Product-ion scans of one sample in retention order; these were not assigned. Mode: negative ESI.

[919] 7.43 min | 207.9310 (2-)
181.766[50],
179.936[231],
173.944[40],
139.627[38],
123.945[156],
118.943[52],
116.287[41],
106.942[60],
105.935[99],
104.927[142],
103.919[1000],
88.932[74],
87.924[715],
72.717[40]

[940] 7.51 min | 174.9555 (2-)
174.955[104],
146.960[1000],
118.965[195]

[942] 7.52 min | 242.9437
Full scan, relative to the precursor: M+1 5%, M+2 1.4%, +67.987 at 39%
174.956[1000],
146.960[668],
118.965[48]

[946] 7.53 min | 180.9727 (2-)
180.973[217],
136.983[1000],
112.985[714],
92.993[332],
92.919[30],
83.024[55],
65.349[25],
57.098[24]

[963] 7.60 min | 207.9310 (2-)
192.070[41],
179.936[235],
161.513[47],
123.946[153],
118.943[61],
106.943[87],
105.935[139],
104.927[145],
104.244[49],
103.919[1000],
88.932[59],
87.924[806],
74.953[43],
71.147[43]

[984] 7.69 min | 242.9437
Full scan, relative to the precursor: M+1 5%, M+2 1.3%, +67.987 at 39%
174.956[1000],
146.960[697],
118.965[49]

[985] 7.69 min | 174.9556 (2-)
174.956[102],
146.960[1000],
118.965[185]

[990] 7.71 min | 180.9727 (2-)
180.973[238],
136.983[1000],
112.985[813],
92.993[339],
83.024[47]

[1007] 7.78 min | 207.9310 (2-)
224.533[47],
218.653[47],
179.936[282],
164.423[47],
145.931[62],
123.946[136],
118.943[52],
106.943[95],
105.935[106],
104.927[137],
103.919[1000],
90.948[54],
88.932[67],
87.924[757]

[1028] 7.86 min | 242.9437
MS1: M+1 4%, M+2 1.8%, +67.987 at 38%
174.955[1000],
146.960[699],
118.965[53]

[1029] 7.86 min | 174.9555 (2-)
174.956[97],
146.960[1000],
118.965[231]

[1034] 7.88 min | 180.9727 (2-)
180.973[235],
136.983[1000],
112.985[848],
92.993[367],
92.919[38],
83.024[42]

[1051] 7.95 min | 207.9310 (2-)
179.936[203],
158.810[38],
145.929[48],
123.945[132],
118.942[70],
106.943[76],
105.935[92],
104.927[113],
103.919[1000],
101.939[42],
92.174[38],
88.932[73],
87.924[764],
70.967[38]

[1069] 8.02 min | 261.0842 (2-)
225.107[1000],
182.101[62],
137.035[200]

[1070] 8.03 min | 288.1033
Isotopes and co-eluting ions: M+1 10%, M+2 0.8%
273.824[24],
134.135[21],
121.376[31],
83.272[23],
61.987[1000]

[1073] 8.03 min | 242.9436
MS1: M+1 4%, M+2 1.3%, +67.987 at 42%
174.955[1000],
146.960[694],
118.965[41]

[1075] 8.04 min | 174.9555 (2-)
174.956[109],
146.960[1000],
118.965[217]

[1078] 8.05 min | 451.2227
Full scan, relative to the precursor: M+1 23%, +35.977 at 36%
225.107[1000],
220.993[61],
220.754[85],
193.938[60],
137.035[211],
112.860[58],
79.092[48]

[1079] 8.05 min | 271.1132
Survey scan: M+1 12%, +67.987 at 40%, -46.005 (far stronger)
225.108[1000],
137.035[270],
125.319[89],
105.047[89],
97.291[100]

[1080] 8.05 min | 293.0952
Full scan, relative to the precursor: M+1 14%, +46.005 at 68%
225.107[1000],
182.100[68],
152.046[20],
137.035[188]

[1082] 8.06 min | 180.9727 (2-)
180.973[268],
136.983[1000],
112.985[728],
92.993[316]

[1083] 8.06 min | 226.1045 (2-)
208.100[64],
183.104[405],
182.102[54],
179.110[21],
154.067[26],
153.061[28],
153.049[105],
152.045[71],
138.039[1000],
137.035[744],
108.040[29],
107.037[34]

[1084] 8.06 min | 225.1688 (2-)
207.097[38],
182.101[234],
153.063[26],
152.057[31],
152.046[93],
137.035[1000],
107.036[41]

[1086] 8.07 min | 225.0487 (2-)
207.096[34],
182.101[259],
153.063[24],
152.045[121],
137.035[1000],
107.037[37]

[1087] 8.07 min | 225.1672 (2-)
207.097[33],
182.101[260],
178.106[24],
153.063[21],
152.057[25],
152.046[94],
137.035[1000],
107.036[46]

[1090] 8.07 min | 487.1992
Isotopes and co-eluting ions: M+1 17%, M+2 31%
225.108[1000],
202.045[479],
114.063[509],
93.863[595],
92.956[480]

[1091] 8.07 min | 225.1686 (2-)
207.097[34],
182.101[252],
153.063[26],
152.057[23],
152.046[105],
137.035[1000],
107.036[36]

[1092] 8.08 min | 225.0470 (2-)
207.096[42],
182.101[246],
153.063[30],
152.057[22],
152.045[109],
137.035[1000],
107.036[41]

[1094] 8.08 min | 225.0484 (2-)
207.097[42],
182.101[262],
153.063[21],
152.045[108],
137.035[1000],
107.037[46]

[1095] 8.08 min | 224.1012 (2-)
224.101[939],
207.097[23],
206.090[21],
182.101[140],
181.094[176],
178.026[26],
152.058[36],
152.046[117],
137.035[1000],
107.037[42]

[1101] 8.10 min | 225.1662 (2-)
207.095[42],
182.101[236],
153.063[32],
152.057[23],
152.046[111],
137.035[1000],
107.037[48]

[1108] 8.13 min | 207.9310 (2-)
215.883[47],
179.936[215],
123.946[142],
118.943[51],
106.942[78],
105.935[106],
104.927[139],
103.919[1000],
102.538[44],
88.932[56],
87.924[835],
82.120[47],
70.444[43],
61.175[41]

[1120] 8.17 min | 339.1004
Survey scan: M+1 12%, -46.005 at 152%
221.925[161],
216.184[140],
112.985[1000],
76.007[101],
68.995[437]

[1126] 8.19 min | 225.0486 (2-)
207.097[57],
182.101[398],
178.025[32],
153.063[22],
152.057[78],
152.045[512],
150.019[35],
137.035[1000],
122.047[26],
122.024[58],
107.037[39],
106.029[33]

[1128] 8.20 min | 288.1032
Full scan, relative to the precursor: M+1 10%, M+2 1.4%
272.127[21],
61.987[1000]

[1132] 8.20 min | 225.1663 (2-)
207.096[64],
182.101[393],
178.106[29],
178.026[36],
167.089[22],
153.063[23],
152.045[586],
150.019[38],
146.048[21],
145.074[22],
137.035[1000],
122.023[59],
107.036[53],
106.029[32]

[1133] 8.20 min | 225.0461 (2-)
207.096[62],
182.101[443],
178.106[26],
178.025[32],
153.063[23],
152.046[512],
150.019[28],
137.035[1000],
122.047[22],
122.023[60],
107.037[39],
106.029[20]

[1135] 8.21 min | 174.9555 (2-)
174.956[107],
146.960[1000],
118.965[207]

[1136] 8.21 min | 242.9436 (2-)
174.955[1000],
146.960[790],
118.965[54]

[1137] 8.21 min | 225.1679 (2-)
207.097[49],
190.777[20],
182.101[332],
152.046[581],
150.019[40],
137.035[1000],
122.048[23],
122.024[75],
107.037[44],
102.757[21],
83.452[21],
79.183[22],
75.947[23]

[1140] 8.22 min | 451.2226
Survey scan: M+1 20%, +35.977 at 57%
225.107[1000],
210.325[437],
147.480[479],
122.862[454],
102.718[405],
101.163[414],
95.895[474],
75.318[369]

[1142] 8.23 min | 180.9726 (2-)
180.973[197],
136.983[1000],
112.985[723],
92.993[322],
83.024[34],
57.095[25]

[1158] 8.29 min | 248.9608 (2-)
206.798[21],
194.630[22],
180.912[35],
115.587[21],
112.985[1000],
70.966[21],
67.792[20],
58.249[21],
53.157[20]

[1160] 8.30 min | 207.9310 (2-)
204.698[40],
179.936[149],
150.689[43],
145.929[47],
123.946[135],
106.943[57],
105.935[93],
104.927[105],
103.919[1000],
88.932[41],
87.924[803],
51.352[34]

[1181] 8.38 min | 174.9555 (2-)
174.956[107],
146.960[1000],
118.965[219]

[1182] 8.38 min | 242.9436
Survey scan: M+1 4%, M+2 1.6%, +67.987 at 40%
174.955[1000],
146.960[676],
118.965[54]

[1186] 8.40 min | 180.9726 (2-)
180.973[231],
136.983[1000],
112.985[715],
92.993[332],
92.919[26],
83.024[33],
57.097[24]

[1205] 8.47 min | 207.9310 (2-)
179.935[253],
123.945[178],
118.942[57],
117.450[46],
115.308[51],
111.226[43],
106.943[53],
105.934[97],
104.927[58],
103.919[1000],
88.932[97],
87.924[877],
73.064[45],
59.981[41]

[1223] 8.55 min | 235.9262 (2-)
190.927[123],
180.060[42],
164.930[108],
146.938[525],
145.930[146],
123.946[49],
106.942[165],
105.935[54],
103.919[1000],
102.948[351],
101.940[119],
90.947[110],
88.932[197],
87.924[594]

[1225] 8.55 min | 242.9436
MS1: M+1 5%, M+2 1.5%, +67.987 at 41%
174.956[1000],
146.960[728],
118.965[49]

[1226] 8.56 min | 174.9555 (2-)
174.955[91],
146.960[1000],
118.965[210]

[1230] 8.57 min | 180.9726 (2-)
180.973[227],
136.983[1000],
112.985[768],
92.993[400],
83.024[34]

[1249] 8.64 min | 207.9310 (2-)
219.080[66],
187.632[50],
179.936[226],
179.650[47],
162.932[47],
123.945[157],
106.942[95],
105.935[95],
104.927[111],
103.919[1000],
88.932[55],
87.924[816],
83.623[42],
70.108[48]

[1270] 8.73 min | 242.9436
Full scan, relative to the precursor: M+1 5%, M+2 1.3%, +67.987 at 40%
174.955[1000],
146.960[678],
118.965[58]

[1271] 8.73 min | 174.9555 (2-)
174.956[110],
146.960[1000],
118.965[191]

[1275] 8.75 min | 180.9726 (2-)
180.973[210],
136.983[1000],
112.985[708],
92.993[361],
92.919[20],
83.024[37]

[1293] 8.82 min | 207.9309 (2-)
188.036[47],
179.936[279],
145.960[43],
123.945[175],
118.943[49],
106.943[66],
105.935[115],
104.927[104],
103.919[1000],
92.602[50],
90.485[41],
88.932[54],
87.924[760],
65.385[40]

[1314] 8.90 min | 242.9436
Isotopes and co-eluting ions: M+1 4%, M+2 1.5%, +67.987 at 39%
174.955[1000],
146.960[688],
118.965[44]

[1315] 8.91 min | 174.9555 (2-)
174.955[113],
146.960[1000],
118.965[200]

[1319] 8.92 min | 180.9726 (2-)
180.973[251],
136.983[1000],
112.985[672],
92.993[343],
83.024[25]

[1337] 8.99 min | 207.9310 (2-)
179.936[248],
155.390[41],
126.563[47],
123.945[173],
106.942[57],
105.935[126],
104.927[100],
103.919[1000],
90.947[49],
88.932[83],
87.924[765],
77.618[40]

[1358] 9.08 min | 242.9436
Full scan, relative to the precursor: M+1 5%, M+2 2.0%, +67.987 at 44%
174.955[1000],
146.960[681],
118.965[49]

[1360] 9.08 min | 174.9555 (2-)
174.956[96],
146.960[1000],
118.965[213]

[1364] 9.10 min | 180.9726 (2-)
180.973[225],
136.983[1000],
112.985[713],
92.993[328],
83.024[25]

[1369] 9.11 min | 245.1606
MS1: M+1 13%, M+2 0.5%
245.161[1000],
202.154[34],
201.148[21],
153.052[46],
138.041[37],
137.035[449],
107.037[9],
73.922[10]

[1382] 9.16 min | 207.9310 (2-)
179.936[302],
123.945[127],
118.943[66],
106.943[108],
106.220[48],
105.935[98],
104.927[94],
103.919[1000],
94.145[45],
88.932[75],
87.924[827],
74.953[48],
54.589[47],
52.994[46]

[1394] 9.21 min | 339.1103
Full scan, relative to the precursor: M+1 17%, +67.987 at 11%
339.110[1000],
186.056[61],
158.060[260],
152.045[219],
138.019[73],
137.035[312],
124.956[36],
122.024[39],
72.008[25],
63.995[21]

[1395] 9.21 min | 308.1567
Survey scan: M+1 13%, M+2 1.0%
61.987[1000]

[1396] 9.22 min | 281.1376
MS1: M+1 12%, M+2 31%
245.161[1000],
153.052[55],
137.035[94]

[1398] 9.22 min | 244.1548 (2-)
244.154[1000],
226.143[7],
225.137[6],
201.148[39],
200.141[19],
178.025[14],
154.069[17],
153.052[121],
152.045[12],
150.019[11],
138.041[26],
137.035[301],
122.024[17],
107.037[12]

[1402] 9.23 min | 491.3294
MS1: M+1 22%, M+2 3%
245.161[1000],
197.898[21],
153.052[41],
137.035[116],
122.024[31],
118.974[25]

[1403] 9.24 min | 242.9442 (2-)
200.142[59],
178.026[21],
174.956[1000],
153.052[167],
146.960[679],
138.041[29],
137.035[390],
122.024[28],
118.965[51],
107.037[23]

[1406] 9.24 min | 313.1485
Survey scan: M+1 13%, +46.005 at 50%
245.161[1000],
153.052[58],
137.035[108]

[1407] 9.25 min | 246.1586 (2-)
228.153[47],
203.158[203],
202.152[120],
179.028[48],
155.074[105],
154.056[409],
153.052[338],
151.022[44],
139.045[85],
138.039[1000],
137.035[953],
123.027[97],
122.024[81],
108.040[53]

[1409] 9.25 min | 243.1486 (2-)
243.148[1000],
226.153[6],
200.142[42],
199.135[16],
178.025[11],
154.070[10],
153.052[115],
152.045[10],
150.019[8],
138.041[29],
137.035[281],
122.024[17],
107.036[14]

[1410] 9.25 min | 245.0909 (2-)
202.154[144],
201.149[63],
178.025[42],
154.069[66],
153.052[419],
150.019[46],
138.041[97],
137.035[1000],
122.024[66],
107.036[35]

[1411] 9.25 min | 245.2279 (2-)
227.150[34],
202.154[144],
201.148[68],
178.025[49],
155.075[21],
154.070[70],
153.052[405],
150.019[55],
138.041[113],
137.035[1000],
123.054[31],
122.024[71],
107.036[53],
106.029[24]

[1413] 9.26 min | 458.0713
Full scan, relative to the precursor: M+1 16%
445.927[106],
390.083[1000],
273.826[92],
271.975[145],
235.977[737],
233.143[118],
208.964[179],
96.016[87],
91.029[242],
90.034[119]

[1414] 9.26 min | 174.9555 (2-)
174.956[106],
146.960[1000],
118.965[185]

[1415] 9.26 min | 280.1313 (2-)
244.154[1000],
153.052[40],
137.035[79],
128.776[21]

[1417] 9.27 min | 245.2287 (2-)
202.155[146],
201.148[77],
178.025[35],
154.069[60],
153.052[452],
150.018[41],
138.041[111],
137.035[1000],
122.024[80],
107.036[52]

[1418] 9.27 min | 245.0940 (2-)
202.155[132],
201.148[60],
198.159[20],
178.025[40],
155.076[21],
154.070[64],
154.057[25],
153.052[421],
150.019[59],
138.041[104],
137.035[1000],
122.024[74],
107.037[56]

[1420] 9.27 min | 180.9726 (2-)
180.973[220],
136.983[1000],
112.985[688],
92.993[359]

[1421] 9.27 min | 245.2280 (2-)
227.150[28],
226.143[26],
202.154[139],
201.148[81],
178.026[57],
154.070[79],
153.052[434],
150.018[48],
138.041[115],
137.035[1000],
123.054[26],
122.024[64],
107.036[50],
106.029[25]

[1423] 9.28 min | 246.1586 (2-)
203.158[239],
202.152[139],
199.163[42],
178.026[45],
155.073[93],
154.069[74],
154.056[416],
153.052[306],
151.022[66],
139.045[56],
138.039[1000],
137.035[829],
123.027[43],
122.023[51]

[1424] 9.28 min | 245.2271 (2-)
226.145[21],
202.155[94],
201.149[71],
154.069[64],
153.052[416],
150.019[49],
138.041[108],
137.035[1000],
123.054[25],
122.024[62],
107.036[48]

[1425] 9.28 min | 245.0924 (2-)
227.149[32],
202.154[138],
201.148[60],
178.025[28],
155.076[23],
154.069[58],
154.057[23],
153.052[446],
150.019[42],
138.041[100],
137.035[1000],
122.024[60],
107.036[42]

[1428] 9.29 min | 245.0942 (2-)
202.154[161],
201.148[85],
178.025[42],
154.070[69],
153.052[440],
150.019[37],
138.041[127],
137.035[1000],
123.054[26],
122.024[104],
107.036[43]

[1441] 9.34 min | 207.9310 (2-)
216.867[44],
179.936[244],
123.945[155],
118.943[68],
106.943[56],
105.935[145],
104.927[146],
103.919[1000],
90.948[74],
88.932[47],
87.924[782],
82.501[45],
78.265[50],
69.698[47]

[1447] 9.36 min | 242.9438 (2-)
174.956[1000],
146.960[655],
118.965[57]

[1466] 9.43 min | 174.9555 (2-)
174.956[92],
146.960[1000],
118.965[187]

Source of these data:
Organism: Homo sapiens
Instrument: Thermo Q Exactive HF hybrid Orbitrap
Clinical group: no peanut allergy
Material: stool
Time: infancy
Method: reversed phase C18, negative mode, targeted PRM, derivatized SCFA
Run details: treatment: control_infant; chromatography: Reversed phase; Acquity BEH C18 (150 x 2mm, 1.7um)
Project: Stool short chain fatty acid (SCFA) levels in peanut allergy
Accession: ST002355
